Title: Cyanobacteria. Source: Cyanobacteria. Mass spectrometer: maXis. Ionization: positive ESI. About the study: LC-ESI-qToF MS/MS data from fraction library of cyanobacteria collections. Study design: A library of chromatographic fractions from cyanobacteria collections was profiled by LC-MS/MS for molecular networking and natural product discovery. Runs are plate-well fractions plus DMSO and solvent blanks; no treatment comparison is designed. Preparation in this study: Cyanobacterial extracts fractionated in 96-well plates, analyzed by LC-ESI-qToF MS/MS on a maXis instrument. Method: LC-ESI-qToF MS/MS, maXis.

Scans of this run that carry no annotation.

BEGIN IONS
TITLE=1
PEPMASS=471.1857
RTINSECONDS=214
182.1570 12
193.0665 11
206.1178 10
236.1264 12
247.1390 11
267.0829 14
270.0537 10
283.1889 10
299.1362 10
302.0343 11
311.0854 11
328.1021 11
329.1639 10
338.9583 10
385.9840 11
407.2122 10
408.2165 19
421.2077 10
438.5144 11
461.2156 12
469.2025 22
471.1806 100
END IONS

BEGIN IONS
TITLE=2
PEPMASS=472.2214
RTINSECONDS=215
135.0020 28
153.0918 34
157.1040 42
166.1166 30
176.0611 33
214.1192 31
237.0998 33
242.1516 29
261.1454 31
292.8779 30
329.2108 29
362.2429 33
367.2047 31
407.2112 100
424.2108 31
431.1780 34
441.2105 31
455.0738 31
456.1866 28
458.7105 33
466.7365 34
470.2770 41
END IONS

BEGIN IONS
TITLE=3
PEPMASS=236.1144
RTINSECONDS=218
111.0787 52
112.0203 64
134.0948 70
134.9604 51
138.0337 62
152.0545 57
164.0532 57
172.9775 52
177.0049 53
193.1163 100
202.1262 60
208.1164 65
214.9848 58
216.1476 62
218.1066 49
219.0949 65
231.0883 66
END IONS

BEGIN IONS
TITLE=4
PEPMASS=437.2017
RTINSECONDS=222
157.0964 26
168.0482 30
175.1486 28
181.1617 29
210.0907 26
216.0890 27
219.1596 26
224.2827 28
237.0751 26
238.0941 27
245.1244 26
246.1312 28
252.0892 26
278.1078 35
294.9040 27
373.2247 44
417.2009 100
418.2072 75
419.2029 36
434.2009 31
435.1688 34
435.2115 78
END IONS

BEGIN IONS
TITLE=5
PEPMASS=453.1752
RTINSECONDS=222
100.0778 76
110.1056 65
154.9984 59
157.0166 56
158.9651 52
173.0926 51
188.1051 69
222.9199 55
227.8281 55
249.1500 65
264.1529 54
285.0301 49
285.1007 59
293.9309 74
322.1433 52
330.6528 61
352.1336 56
369.0040 80
386.6526 70
390.2058 60
415.1966 54
433.1992 100
END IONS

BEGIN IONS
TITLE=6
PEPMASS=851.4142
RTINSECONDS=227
187.1458 9
193.0832 7
288.9307 6
298.1081 9
316.3340 8
323.1981 7
437.1922 100
438.1954 30
463.2180 8
464.1221 7
467.1236 8
467.2096 6
471.1319 7
516.2548 8
532.3801 8
549.9333 7
593.2042 7
597.8759 9
614.1835 7
644.9380 8
650.8389 10
782.7843 7
END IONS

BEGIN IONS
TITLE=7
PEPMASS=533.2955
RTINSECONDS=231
129.0349 18
138.0409 21
151.0502 16
165.0642 17
203.0497 18
208.1180 17
220.1135 26
229.1067 16
246.1275 37
247.1361 24
263.1555 73
264.1464 17
265.1590 16
278.0989 19
288.0982 27
289.1039 16
385.2314 100
386.2325 39
401.1839 15
411.2574 17
472.5018 16
531.7560 16
END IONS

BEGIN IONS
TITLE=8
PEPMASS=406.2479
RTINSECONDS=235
124.0166 56
128.0601 56
131.0840 52
137.0572 52
150.0905 56
153.0600 51
166.0714 100
171.1243 52
181.0933 76
201.1231 57
202.1234 63
207.0817 56
207.1104 53
220.1147 74
235.1214 55
246.1251 85
258.8768 56
265.1125 49
292.9017 49
357.9418 62
369.8304 55
374.2020 96
END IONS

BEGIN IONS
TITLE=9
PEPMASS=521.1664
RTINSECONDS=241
174.0313 50
206.9359 51
247.1246 63
265.1316 45
267.1383 44
295.1232 50
298.9162 46
337.1466 45
343.1443 46
354.2845 52
403.1501 51
410.1758 45
411.1848 70
428.0189 44
441.3045 52
462.8970 49
478.2729 49
498.4884 94
498.9960 55
505.3399 52
507.5030 100
519.1894 58
END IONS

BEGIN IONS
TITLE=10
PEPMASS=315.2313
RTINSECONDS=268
93.0722 25
101.9499 29
139.0739 30
151.9098 22
155.1398 24
169.1180 23
205.1904 27
213.0722 25
217.1582 22
232.1073 27
244.9154 24
248.8958 26
252.0672 38
253.0824 28
259.1362 29
261.0940 22
263.2430 27
267.9291 28
275.1562 23
282.2387 26
313.1742 27
313.2101 100
END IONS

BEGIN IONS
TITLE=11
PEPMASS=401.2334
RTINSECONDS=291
107.0844 34
111.0138 37
119.0829 28
177.1614 27
188.0754 36
198.1318 25
229.0766 27
251.1637 39
261.1328 30
268.1053 28
279.1539 88
280.1633 37
296.3009 35
326.9296 26
329.1678 27
343.2225 34
345.2154 44
354.1834 25
369.2193 25
385.2332 100
386.2370 36
399.2203 38
END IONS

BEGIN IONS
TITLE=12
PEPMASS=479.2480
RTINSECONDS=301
122.0941 6
141.0736 6
168.0796 6
198.1096 6
209.0253 6
218.1009 7
232.1183 6
248.1470 100
249.1475 31
250.1417 16
309.2115 7
339.1128 6
343.8859 6
385.1875 6
388.2555 7
407.1761 6
415.1832 12
416.1920 11
433.1986 17
434.2000 22
435.1964 10
473.2212 6
END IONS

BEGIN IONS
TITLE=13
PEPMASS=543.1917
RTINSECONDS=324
107.0517 7
138.0393 14
151.0443 11
165.0651 8
168.0850 7
178.0715 8
206.1034 8
246.1331 8
247.1433 7
248.1344 7
278.0980 12
279.1127 7
324.0823 8
343.1931 7
404.0829 7
405.0825 9
433.2521 9
498.4916 7
498.9898 14
507.5059 8
516.5097 9
543.1840 100
END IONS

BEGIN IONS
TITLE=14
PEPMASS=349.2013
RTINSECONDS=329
135.1164 6
143.0788 6
174.8947 6
193.1262 6
197.1960 6
210.9471 5
227.0888 5
240.9041 6
269.2260 5
271.2312 6
278.1073 5
279.1703 5
281.1254 6
288.2399 6
289.2036 6
295.2074 9
306.8734 5
323.1291 7
333.2080 5
342.3658 6
347.2553 7
349.1969 100
END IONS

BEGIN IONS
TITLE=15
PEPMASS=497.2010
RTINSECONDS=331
100.0190 3
114.0884 3
125.0284 6
138.0356 4
152.0519 4
173.0792 4
178.0706 3
220.1191 4
226.9493 3
246.1288 14
263.1580 5
264.1595 3
279.1071 3
358.0965 3
362.9204 4
385.2297 20
386.2316 13
387.2228 4
417.2002 4
418.2027 6
419.1970 3
497.1955 100
END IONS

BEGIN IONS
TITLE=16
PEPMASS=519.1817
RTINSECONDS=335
138.0352 5
140.0367 4
158.9642 5
208.0757 4
220.1176 7
246.1309 7
247.1377 5
256.1140 4
263.1558 28
264.1419 13
307.1773 5
335.1511 4
385.2317 5
393.1898 5
407.2122 10
418.2153 7
439.1731 7
444.7581 4
485.1210 5
501.0101 4
517.3409 5
519.1786 100
END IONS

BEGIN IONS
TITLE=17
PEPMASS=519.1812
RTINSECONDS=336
119.0862 3
140.0674 2
177.0757 3
208.1112 3
209.0645 3
220.1182 6
246.1292 3
247.1372 3
252.0414 2
263.1564 14
264.1401 7
265.1963 3
315.1915 2
385.2320 12
386.2291 5
407.2105 11
408.2087 3
419.2143 3
420.7303 3
433.1958 4
451.2152 2
519.1775 100
END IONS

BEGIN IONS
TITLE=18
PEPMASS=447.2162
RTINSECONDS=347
121.1056 10
125.0439 8
150.0348 12
151.0615 9
153.0562 9
165.0625 10
176.0682 9
208.1113 9
212.1453 9
234.1296 9
246.1320 29
247.1319 11
263.1550 13
280.1168 16
307.1269 12
308.1160 10
337.1653 9
339.2257 8
386.2405 14
444.2207 11
445.2258 10
447.2119 100
END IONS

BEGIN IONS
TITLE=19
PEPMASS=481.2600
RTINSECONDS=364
127.9351 9
138.0346 23
139.0491 11
164.0469 11
170.9305 10
188.1532 10
202.1279 11
206.1011 10
234.0900 10
248.1449 100
249.1514 19
250.1383 17
263.1548 10
276.2851 9
386.6599 12
400.1381 10
417.1993 10
435.1781 13
435.2126 23
460.1920 13
478.2076 22
481.2649 23
END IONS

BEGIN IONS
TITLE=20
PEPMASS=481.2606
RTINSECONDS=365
100.0268 5
129.0764 5
138.0381 5
150.0989 5
165.0653 5
177.0647 5
207.1033 5
209.1012 7
241.3024 6
248.1465 100
249.1484 26
301.1897 5
330.0622 6
338.8984 5
357.1767 6
417.1996 6
429.7360 6
435.2126 13
437.2157 5
478.2001 7
479.2101 7
481.2575 20
END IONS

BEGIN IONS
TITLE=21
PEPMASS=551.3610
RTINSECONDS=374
123.1193 8
173.0769 7
250.0383 7
264.1423 9
275.1612 8
288.9189 8
298.1821 8
313.1656 13
332.9423 8
333.2147 8
347.9958 9
366.8843 8
422.8988 7
425.1721 8
441.9576 8
449.1922 8
518.0002 10
526.9959 11
531.3782 9
540.0001 8
549.3456 9
551.3537 100
END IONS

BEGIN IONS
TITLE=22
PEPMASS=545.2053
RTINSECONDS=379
121.0679 8
135.0076 7
151.0431 9
152.0630 7
164.0583 8
165.0605 6
172.0222 6
193.0873 8
218.0993 10
236.0638 7
253.1444 6
274.0765 8
278.1047 13
279.0603 6
336.2660 6
343.2644 6
394.8492 6
507.4927 8
529.3738 13
532.3975 7
536.7316 6
545.2007 100
END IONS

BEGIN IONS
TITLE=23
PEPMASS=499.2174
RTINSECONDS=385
119.0858 6
125.0279 7
138.0370 8
152.0536 6
160.0899 6
167.0322 6
176.0571 7
196.0240 6
236.1465 6
244.1220 6
246.1317 29
247.1051 7
263.1573 15
278.1098 12
279.0604 6
283.8410 6
365.9553 6
387.1176 7
387.2448 25
388.2508 20
497.2036 10
499.2114 100
END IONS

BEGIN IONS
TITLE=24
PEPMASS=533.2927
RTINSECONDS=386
206.1001 2
248.1465 100
249.1481 17
250.1437 2
415.1870 6
433.1959 33
434.2008 15
435.1961 3
451.2092 20
452.2091 4
453.2054 4
533.2858 7
END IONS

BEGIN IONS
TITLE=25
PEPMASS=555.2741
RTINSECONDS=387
138.0372 6
162.0884 10
178.0483 6
203.1191 6
227.1965 6
232.1120 6
242.1564 7
248.1510 7
258.8947 7
310.7899 10
341.2213 8
407.2265 8
408.2319 6
410.2398 10
473.1893 100
473.2411 6
474.1962 33
475.1916 17
515.2416 6
552.3535 19
553.4754 6
555.2691 48
END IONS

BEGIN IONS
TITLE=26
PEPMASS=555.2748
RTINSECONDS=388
162.0904 5
163.0872 4
181.1095 5
188.1065 4
261.0603 4
271.1155 5
306.9148 4
315.1868 4
360.8452 5
404.1561 5
407.2185 6
418.2059 5
439.2636 4
444.9372 5
473.0807 5
473.1892 100
474.1901 43
475.1861 14
476.1938 8
496.2407 5
519.7954 5
552.4316 4
END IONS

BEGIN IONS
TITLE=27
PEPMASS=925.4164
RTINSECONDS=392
133.9806 4
158.9638 3
229.0389 4
276.0964 5
279.1202 4
336.9596 4
430.9455 6
433.1791 4
454.2029 4
454.9241 3
565.9576 4
567.2537 4
599.1458 4
642.8772 4
646.8997 4
677.1370 4
677.9819 5
724.2430 4
789.9704 15
922.0085 100
923.0109 29
923.1979 6
END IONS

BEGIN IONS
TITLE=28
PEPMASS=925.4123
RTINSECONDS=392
69.9183 6
107.9724 5
234.9980 5
247.9285 5
250.9109 5
271.1393 5
278.1138 4
292.0938 5
321.9243 4
407.2105 4
439.2013 7
565.9749 7
659.0172 5
663.1974 5
677.9739 10
731.7869 4
789.9941 13
826.8192 4
922.0066 100
922.1924 5
923.0102 39
925.4069 16
END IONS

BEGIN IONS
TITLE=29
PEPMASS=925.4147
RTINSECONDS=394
207.0260 5
248.1516 4
285.1802 5
288.1012 4
376.7613 4
385.2482 5
387.2428 5
415.1758 6
415.9912 5
436.2744 5
493.1384 5
642.3425 5
677.9832 8
678.9839 4
680.4136 5
690.8190 5
789.9883 5
795.1031 5
921.3721 6
921.4189 6
922.0103 100
923.0110 38
END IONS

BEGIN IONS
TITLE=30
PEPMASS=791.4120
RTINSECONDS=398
91.0566 10
190.0851 8
255.1590 7
263.1643 8
288.9193 7
289.1696 9
302.2026 7
309.1154 8
313.0780 7
329.0400 7
367.2393 7
371.0205 7
407.1753 14
456.3218 7
468.2244 7
589.0333 8
742.3491 7
788.3973 7
788.4467 8
789.6085 8
789.8601 7
791.4014 100
END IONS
